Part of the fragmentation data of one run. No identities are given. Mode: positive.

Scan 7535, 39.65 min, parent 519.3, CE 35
very strong (> 50 %): 501.3. strong (20–50 %): 184.1. medium (5–20 %): 185.2.

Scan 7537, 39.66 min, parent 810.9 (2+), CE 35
very strong (> 50 %): 680.1 736.4 737.0. strong (20–50 %): 1164.6. medium (5–20 %): 666.1 680.9 722.7 787.9 788.6 793.6 801.8 1065.6 1165.5 1221.5.

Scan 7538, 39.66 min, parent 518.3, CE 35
very strong (> 50 %): 500.4. strong (20–50 %): 184.1.

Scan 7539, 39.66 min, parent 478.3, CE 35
very strong (> 50 %): 337.3. medium (5–20 %): 460.3.

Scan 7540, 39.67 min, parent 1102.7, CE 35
very strong (> 50 %): 665.3 666.4. strong (20–50 %): 485.3 486.3 647.4 1083.6 1084.7. medium (5–20 %): 339.1 607.3 648.4 892.4 970.6 1043.3 1044.4.

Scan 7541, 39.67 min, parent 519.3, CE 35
very strong (> 50 %): 501.3. strong (20–50 %): 184.1. medium (5–20 %): 185.1.

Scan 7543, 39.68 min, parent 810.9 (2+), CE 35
very strong (> 50 %): 680.0 736.4 737.1. strong (20–50 %): 1164.6. medium (5–20 %): 666.1 680.9 722.6 787.9 788.6 793.7 801.8 1065.4 1165.6 1221.5.

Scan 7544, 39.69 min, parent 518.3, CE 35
very strong (> 50 %): 500.4. strong (20–50 %): 184.1.

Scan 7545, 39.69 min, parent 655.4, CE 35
very strong (> 50 %): 443.3 637.6. strong (20–50 %): 239.2 356.3 459.2 595.4 623.3 624.3 627.5 636.8. medium (5–20 %): 229.3 266.2 541.2 551.6.

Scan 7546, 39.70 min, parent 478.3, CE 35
very strong (> 50 %): 337.3. weak (≤ 5 %): 460.3.

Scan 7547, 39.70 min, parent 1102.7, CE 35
very strong (> 50 %): 665.3 666.4. strong (20–50 %): 485.3 647.3 648.3 1084.6. medium (5–20 %): 339.2 486.3 504.3 607.3 892.4 1043.4 1044.5 1083.6.

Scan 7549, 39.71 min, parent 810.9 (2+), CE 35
very strong (> 50 %): 680.0 736.4 737.1. strong (20–50 %): 722.7 788.1 1164.5. medium (5–20 %): 665.9 666.6 681.0 727.7 793.1 1065.6 1165.5 1221.6.

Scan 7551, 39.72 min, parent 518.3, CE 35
very strong (> 50 %): 500.4. strong (20–50 %): 184.1.

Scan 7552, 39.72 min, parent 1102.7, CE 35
very strong (> 50 %): 665.2 666.4. strong (20–50 %): 485.3 486.4 647.3 648.3 1044.5 1084.6. medium (5–20 %): 607.2 892.5 971.6 1043.6 1074.5 1083.6.

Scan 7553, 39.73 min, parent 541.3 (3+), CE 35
very strong (> 50 %): 736.8. medium (5–20 %): 491.6 509.9 525.8.

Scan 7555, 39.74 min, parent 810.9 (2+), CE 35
very strong (> 50 %): 680.1 736.6. medium (5–20 %): 665.9 722.7 737.5 788.1 793.2 801.9 994.5 1065.5 1164.5 1165.6 1221.6. weak (≤ 5 %): 666.7.

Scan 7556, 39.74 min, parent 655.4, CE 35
very strong (> 50 %): 443.5 482.4. strong (20–50 %): 338.4 401.1 524.6 579.5 600.9 623.5 637.5.

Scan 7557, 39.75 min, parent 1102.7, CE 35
very strong (> 50 %): 665.4 666.3. strong (20–50 %): 485.3 486.3 647.3 648.4 1084.7. medium (5–20 %): 607.3 746.4 892.4 893.4 971.6 1044.5 1083.6.

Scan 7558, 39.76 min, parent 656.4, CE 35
very strong (> 50 %): 322.3 396.4 638.8. strong (20–50 %): 255.4 416.4 445.1 550.9 610.6.

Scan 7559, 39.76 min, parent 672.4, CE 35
very strong (> 50 %): 459.1 551.7 640.9 663.5. strong (20–50 %): 529.4 568.4. medium (5–20 %): 448.3.

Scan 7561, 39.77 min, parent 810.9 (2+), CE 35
very strong (> 50 %): 680.1 736.6. medium (5–20 %): 665.9 666.5 722.5 723.1 737.5 788.1 793.2 1065.5 1164.5 1165.6 1221.6. weak (≤ 5 %): 801.7.

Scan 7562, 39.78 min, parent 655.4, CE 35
very strong (> 50 %): 244.9 377.5 558.6 623.2 637.2. strong (20–50 %): 328.4 381.1 426.2 443.5 489.2 596.6 607.5. medium (5–20 %): 196.0 411.2.

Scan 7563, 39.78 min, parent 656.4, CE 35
very strong (> 50 %): 347.9 396.1 625.9. strong (20–50 %): 311.3 494.4 628.1 638.5 639.6. medium (5–20 %): 235.0 400.1 442.2 569.2 624.2. weak (≤ 5 %): 542.1.

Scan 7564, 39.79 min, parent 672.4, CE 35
very strong (> 50 %): 223.2 293.5 459.7 462.3 559.5 625.4. strong (20–50 %): 560.5 643.6 654.3. medium (5–20 %): 331.1 424.1.

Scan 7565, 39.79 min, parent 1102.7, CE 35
very strong (> 50 %): 665.3 666.4. strong (20–50 %): 485.3 486.3 647.4 648.3 1044.5 1084.6. medium (5–20 %): 339.2 505.2 607.4 608.3 892.6 1083.7.

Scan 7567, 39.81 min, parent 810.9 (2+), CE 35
very strong (> 50 %): 736.6. strong (20–50 %): 679.8 680.5. medium (5–20 %): 666.1 722.5 737.4 788.0 788.6 793.2 1065.5 1164.5 1165.5 1221.6. weak (≤ 5 %): 801.6.

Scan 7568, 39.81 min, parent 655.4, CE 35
very strong (> 50 %): 379.1 410.4 573.2 583.6 637.6. strong (20–50 %): 411.2 559.7 605.3 609.3 638.6. medium (5–20 %): 299.1 623.8.

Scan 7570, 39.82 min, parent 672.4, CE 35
very strong (> 50 %): 459.3 475.0 559.4. strong (20–50 %): 371.0 377.4 419.3 468.3 503.1 511.7 522.3 560.2 571.0 640.8 654.3.

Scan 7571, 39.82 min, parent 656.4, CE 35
very strong (> 50 %): 250.4 263.1 396.0 614.3 627.3 638.7. strong (20–50 %): 199.4 322.2 443.4 444.0 445.2 474.4 608.2 639.5.

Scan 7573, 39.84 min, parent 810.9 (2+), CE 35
very strong (> 50 %): 680.1 736.6. medium (5–20 %): 666.0 722.4 723.1 737.4 788.1 793.3 1065.4 1164.6 1165.6 1221.5. weak (≤ 5 %): 1066.5 1222.6.

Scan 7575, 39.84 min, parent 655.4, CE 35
very strong (> 50 %): 557.7 595.3 622.9 637.4. strong (20–50 %): 320.1 410.9 443.3 492.4 496.6 543.1 596.5 605.3 609.3. medium (5–20 %): 628.5.

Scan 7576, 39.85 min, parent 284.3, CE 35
very strong (> 50 %): 85.2. strong (20–50 %): 248.2 266.2 284.5. medium (5–20 %): 99.2 268.3.

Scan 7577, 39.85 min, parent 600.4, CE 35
very strong (> 50 %): 221.1. strong (20–50 %): 391.3 507.4 581.4. medium (5–20 %): 203.2 222.2 247.2 299.2 365.3 392.5 419.2 427.3 508.4 582.4.

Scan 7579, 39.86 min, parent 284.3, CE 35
very strong (> 50 %): 85.1. strong (20–50 %): 170.3 256.5. medium (5–20 %): 97.1 225.2.

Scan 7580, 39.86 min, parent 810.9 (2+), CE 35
very strong (> 50 %): 680.0 736.6. strong (20–50 %): 788.2. medium (5–20 %): 666.1 722.4 727.6 737.4 793.1 994.5 1065.5 1164.5 1165.5 1221.5. weak (≤ 5 %): 680.9.

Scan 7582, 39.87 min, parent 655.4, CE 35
very strong (> 50 %): 611.1 636.3. strong (20–50 %): 243.1 286.1 443.1 569.0 623.3. medium (5–20 %): 280.3 284.8 406.7 480.4 601.8 618.9 637.2.

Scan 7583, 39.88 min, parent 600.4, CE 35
very strong (> 50 %): 221.1. strong (20–50 %): 222.2 391.3 507.3 508.4 581.4 582.5. medium (5–20 %): 203.1 247.1 299.4 392.3 419.4 427.3 428.4.

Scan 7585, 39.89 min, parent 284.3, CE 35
very strong (> 50 %): 85.3 86.1. strong (20–50 %): 141.4 144.4 241.8 268.6. medium (5–20 %): 220.1.

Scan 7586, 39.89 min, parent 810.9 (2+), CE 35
very strong (> 50 %): 680.1 736.4 737.0. strong (20–50 %): 1164.6. medium (5–20 %): 666.2 723.1 727.6 787.9 788.6 793.2 994.6 1065.4 1165.6 1221.5.

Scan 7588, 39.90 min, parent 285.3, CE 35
very strong (> 50 %): 85.1 86.1 267.3. strong (20–50 %): 171.1. medium (5–20 %): 132.0 152.0 199.2 268.0 269.5 276.7.

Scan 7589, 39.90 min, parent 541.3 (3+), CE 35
very strong (> 50 %): 736.8. medium (5–20 %): 491.6 509.9 525.8 737.5. weak (≤ 5 %): 498.1 680.3.

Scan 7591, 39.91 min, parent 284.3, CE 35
very strong (> 50 %): 85.2 256.2. strong (20–50 %): 86.2 99.0. medium (5–20 %): 268.1.

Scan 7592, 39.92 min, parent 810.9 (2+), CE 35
very strong (> 50 %): 736.6. strong (20–50 %): 680.2. medium (5–20 %): 665.8 666.6 722.6 737.5 788.1 793.2 801.7 1065.6 1164.5 1165.5 1221.6.

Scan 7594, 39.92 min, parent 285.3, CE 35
very strong (> 50 %): 85.0. strong (20–50 %): 86.2 100.2 243.3 267.2 276.8. medium (5–20 %): 123.2 169.1 187.2 223.1 253.3 269.3. weak (≤ 5 %): 99.3.

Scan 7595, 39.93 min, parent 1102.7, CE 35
very strong (> 50 %): 665.3. strong (20–50 %): 647.3 666.3 1083.5 1084.6. medium (5–20 %): 339.3 485.2 486.2 607.3 648.3 891.6 892.4 1043.4 1044.5.

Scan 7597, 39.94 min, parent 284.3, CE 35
very strong (> 50 %): 85.1 248.4. strong (20–50 %): 86.3. medium (5–20 %): 139.3.

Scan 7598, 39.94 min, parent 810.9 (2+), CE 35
very strong (> 50 %): 680.2 736.4 737.1. strong (20–50 %): 666.1 722.7 788.6 1164.5. medium (5–20 %): 727.8 787.9 793.1 1065.5 1165.5 1221.7 1222.6.

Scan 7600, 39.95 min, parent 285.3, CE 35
very strong (> 50 %): 86.2 267.3. strong (20–50 %): 85.1 155.3 221.6 229.3 268.7. medium (5–20 %): 97.1 135.2 209.0 226.8 243.3 254.2 256.9.

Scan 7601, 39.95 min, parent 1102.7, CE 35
very strong (> 50 %): 665.3. strong (20–50 %): 647.3 666.4 1084.6. medium (5–20 %): 339.1 485.4 486.3 607.3 648.4 892.4 971.5 1043.4 1044.5 1083.6.

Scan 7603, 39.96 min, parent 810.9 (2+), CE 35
very strong (> 50 %): 736.6. strong (20–50 %): 679.8 680.5. medium (5–20 %): 666.1 722.7 737.5 788.2 793.2 1065.4 1164.5 1165.6 1221.5. weak (≤ 5 %): 994.5 1222.5.

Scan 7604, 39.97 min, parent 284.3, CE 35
very strong (> 50 %): 85.0 86.1. strong (20–50 %): 248.2 266.2. medium (5–20 %): 98.7.

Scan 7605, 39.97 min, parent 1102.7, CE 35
very strong (> 50 %): 665.3 666.4. strong (20–50 %): 647.3 648.4 1083.7 1084.6. medium (5–20 %): 339.3 485.3 486.4 514.4 607.4 892.6 1043.4 1044.5.

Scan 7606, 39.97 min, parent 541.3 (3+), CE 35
very strong (> 50 %): 736.8. medium (5–20 %): 491.5 510.0 525.8 737.5. weak (≤ 5 %): 680.3.

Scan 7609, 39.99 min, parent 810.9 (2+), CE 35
very strong (> 50 %): 680.1 736.4 737.0. strong (20–50 %): 666.1 788.1 1164.6. medium (5–20 %): 681.1 722.6 793.3 1065.4 1066.5 1165.6 1221.6 1222.5.

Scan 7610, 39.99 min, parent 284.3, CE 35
very strong (> 50 %): 85.1. strong (20–50 %): 86.2 264.1. medium (5–20 %): 83.0 99.1 158.2 161.2 170.0 203.9 242.7 257.1 268.5. weak (≤ 5 %): 248.3.

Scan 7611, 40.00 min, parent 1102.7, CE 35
very strong (> 50 %): 665.3 666.3. strong (20–50 %): 485.4 647.3 1084.7. medium (5–20 %): 339.2 486.4 607.3 608.5 648.2 892.4 1043.5 1044.5 1083.6.

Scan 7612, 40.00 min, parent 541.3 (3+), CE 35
very strong (> 50 %): 736.8. medium (5–20 %): 491.6 509.8 525.9.

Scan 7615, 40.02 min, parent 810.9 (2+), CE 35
very strong (> 50 %): 736.6. strong (20–50 %): 680.0. medium (5–20 %): 665.8 666.5 722.7 737.4 788.1 793.9 1065.5 1164.5 1165.6 1221.5. weak (≤ 5 %): 680.9 1222.6.

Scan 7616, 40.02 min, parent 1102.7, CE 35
very strong (> 50 %): 665.3 666.3. strong (20–50 %): 485.3 647.3 648.4 1083.6 1084.7. medium (5–20 %): 486.3 607.4 608.5 891.4 892.4 1043.4 1044.5.

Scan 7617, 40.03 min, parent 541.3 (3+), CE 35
very strong (> 50 %): 736.8. medium (5–20 %): 491.6 510.0 525.9 680.3 737.5. weak (≤ 5 %): 498.1.

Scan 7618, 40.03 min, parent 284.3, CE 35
very strong (> 50 %): 85.2 86.1 246.1. strong (20–50 %): 210.2 243.0 266.3 268.1. medium (5–20 %): 87.2 182.0 225.4 239.4 248.3 256.3 270.1.

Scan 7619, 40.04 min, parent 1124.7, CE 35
very strong (> 50 %): 1065.7 1066.6. strong (20–50 %): 1106.7. medium (5–20 %): 994.6 995.6 1105.8.

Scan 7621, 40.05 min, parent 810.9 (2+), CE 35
very strong (> 50 %): 736.6. strong (20–50 %): 679.9 680.5. medium (5–20 %): 666.0 722.4 723.1 737.4 788.1 793.2 1065.5 1164.6 1165.5 1221.6. weak (≤ 5 %): 727.6.

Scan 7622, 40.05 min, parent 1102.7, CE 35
very strong (> 50 %): 665.3 666.4. strong (20–50 %): 485.3 647.4 648.4 1044.4 1084.6. medium (5–20 %): 339.2 486.3 607.3 608.4 892.4 893.5 1083.6.

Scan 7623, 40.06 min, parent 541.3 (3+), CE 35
very strong (> 50 %): 736.9. medium (5–20 %): 491.6 510.0. weak (≤ 5 %): 497.9 525.9 680.3.

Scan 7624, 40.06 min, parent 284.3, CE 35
very strong (> 50 %): 86.1. strong (20–50 %): 85.2 242.1 248.6 266.3. medium (5–20 %): 88.1 116.3 130.3 195.3 210.1 225.1 239.4 246.2 256.2.

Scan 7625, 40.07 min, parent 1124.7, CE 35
very strong (> 50 %): 1065.6 1066.6. strong (20–50 %): 1106.7. medium (5–20 %): 994.6 995.7 1105.7.

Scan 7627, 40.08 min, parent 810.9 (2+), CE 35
very strong (> 50 %): 680.0 736.4 737.0. strong (20–50 %): 680.6 722.6 788.1 1164.5. medium (5–20 %): 665.8 666.5 793.3 801.8 1065.4 1165.5 1221.6.

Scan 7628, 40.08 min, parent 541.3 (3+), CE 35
very strong (> 50 %): 736.8. medium (5–20 %): 491.6 509.8 680.3 737.5. weak (≤ 5 %): 498.1 525.9.

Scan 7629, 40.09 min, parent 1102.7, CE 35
very strong (> 50 %): 665.3 666.3. strong (20–50 %): 647.3 1083.7 1084.6. medium (5–20 %): 485.3 486.4 504.3 607.3 608.4 648.3 892.4 1043.5 1044.4.

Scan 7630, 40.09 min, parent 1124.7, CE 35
very strong (> 50 %): 1065.8 1066.7. strong (20–50 %): 1106.7. medium (5–20 %): 995.7 1105.8. weak (≤ 5 %): 994.6 1096.8.

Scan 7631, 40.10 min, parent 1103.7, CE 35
very strong (> 50 %): 665.3 666.3 667.4 1085.6. strong (20–50 %): 487.2 648.3 649.3 1045.5. medium (5–20 %): 485.4 486.3 647.3 893.5 894.4 972.5.

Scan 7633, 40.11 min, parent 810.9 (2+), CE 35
very strong (> 50 %): 680.1 736.4 737.1. strong (20–50 %): 722.5 788.1 1164.5. medium (5–20 %): 665.8 666.6 680.9 727.8 793.7 1065.5 1165.6 1221.6.

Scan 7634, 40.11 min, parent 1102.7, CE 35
very strong (> 50 %): 665.3 666.4. strong (20–50 %): 485.3 647.3 1084.7. medium (5–20 %): 339.2 486.3 607.4 648.4 892.5 893.5 1043.4 1044.4 1083.6.

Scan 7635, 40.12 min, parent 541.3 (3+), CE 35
very strong (> 50 %): 736.8. medium (5–20 %): 491.5 509.9 525.8 680.3 737.4.

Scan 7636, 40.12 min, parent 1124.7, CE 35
very strong (> 50 %): 1065.7 1066.6. strong (20–50 %): 1106.6. medium (5–20 %): 994.7 995.6 1105.6. weak (≤ 5 %): 1038.7.

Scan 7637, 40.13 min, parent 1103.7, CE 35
very strong (> 50 %): 666.3 667.3. strong (20–50 %): 608.5 648.3 649.4 665.3 1085.5. medium (5–20 %): 485.4 486.3 487.3 647.4 893.3 990.5 1045.6.

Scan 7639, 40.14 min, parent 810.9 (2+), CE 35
very strong (> 50 %): 680.0 736.4 737.0. strong (20–50 %): 666.1 722.6 788.1 1164.5 1165.5. medium (5–20 %): 680.9 788.9 793.3 1065.5 1221.6 1222.6.

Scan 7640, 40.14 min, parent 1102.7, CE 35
very strong (> 50 %): 665.3 666.3. strong (20–50 %): 486.3 647.3 648.3 1084.6. medium (5–20 %): 339.2 485.3 892.4 893.5 971.5 1043.4 1044.4 1083.6.

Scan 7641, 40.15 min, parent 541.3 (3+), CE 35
very strong (> 50 %): 736.8. medium (5–20 %): 491.5 509.9 526.0. weak (≤ 5 %): 680.3.

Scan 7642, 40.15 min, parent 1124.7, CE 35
very strong (> 50 %): 1065.6 1066.6. strong (20–50 %): 1106.6. medium (5–20 %): 994.6 995.7 1105.7.

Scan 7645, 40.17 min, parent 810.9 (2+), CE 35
very strong (> 50 %): 736.6. strong (20–50 %): 680.1. medium (5–20 %): 666.1 681.0 722.7 727.7 737.4 788.1 793.6 1065.5 1164.5 1165.5 1221.6. weak (≤ 5 %): 801.6.

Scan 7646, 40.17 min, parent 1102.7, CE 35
very strong (> 50 %): 665.3 666.4. strong (20–50 %): 485.3 647.3 648.4 1084.7. medium (5–20 %): 339.3 486.2 607.4 892.4 971.5 1043.4 1044.4 1083.6.

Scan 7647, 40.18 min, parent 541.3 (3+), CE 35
very strong (> 50 %): 736.8. medium (5–20 %): 491.6 509.9 680.4 737.5. weak (≤ 5 %): 498.1.

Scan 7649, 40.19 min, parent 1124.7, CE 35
very strong (> 50 %): 1065.7 1066.6. strong (20–50 %): 1106.7. medium (5–20 %): 994.6 995.7 1105.7. weak (≤ 5 %): 1038.7.

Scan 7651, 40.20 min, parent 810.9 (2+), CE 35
very strong (> 50 %): 736.6. strong (20–50 %): 679.8 680.5. medium (5–20 %): 666.1 722.4 723.2 737.5 788.1 793.1 801.7 1065.5 1164.5 1165.6 1221.5.

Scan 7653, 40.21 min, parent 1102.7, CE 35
very strong (> 50 %): 665.3 666.4. strong (20–50 %): 485.3 647.3 1084.7. medium (5–20 %): 339.3 486.4 607.4 648.4 891.5 892.4 1043.4 1044.5 1083.6.

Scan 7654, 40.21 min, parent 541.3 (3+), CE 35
very strong (> 50 %): 736.9. medium (5–20 %): 491.6 509.9 525.8.

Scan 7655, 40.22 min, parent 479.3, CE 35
very strong (> 50 %): 338.3 461.2. strong (20–50 %): 337.3 460.2.

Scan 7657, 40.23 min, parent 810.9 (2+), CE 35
very strong (> 50 %): 680.1 736.4 737.0. strong (20–50 %): 666.1 788.1 1164.6. medium (5–20 %): 681.0 722.3 723.0 793.1 793.9 1065.6 1165.5 1221.7.

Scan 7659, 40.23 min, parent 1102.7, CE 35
very strong (> 50 %): 665.3 666.3. strong (20–50 %): 485.4 486.2 647.2 648.3 1084.6. medium (5–20 %): 339.2 607.4 608.5 892.6 971.5 1044.6 1083.7.

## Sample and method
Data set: Comparison of leaf metabolites among spinach varieties 2
Repository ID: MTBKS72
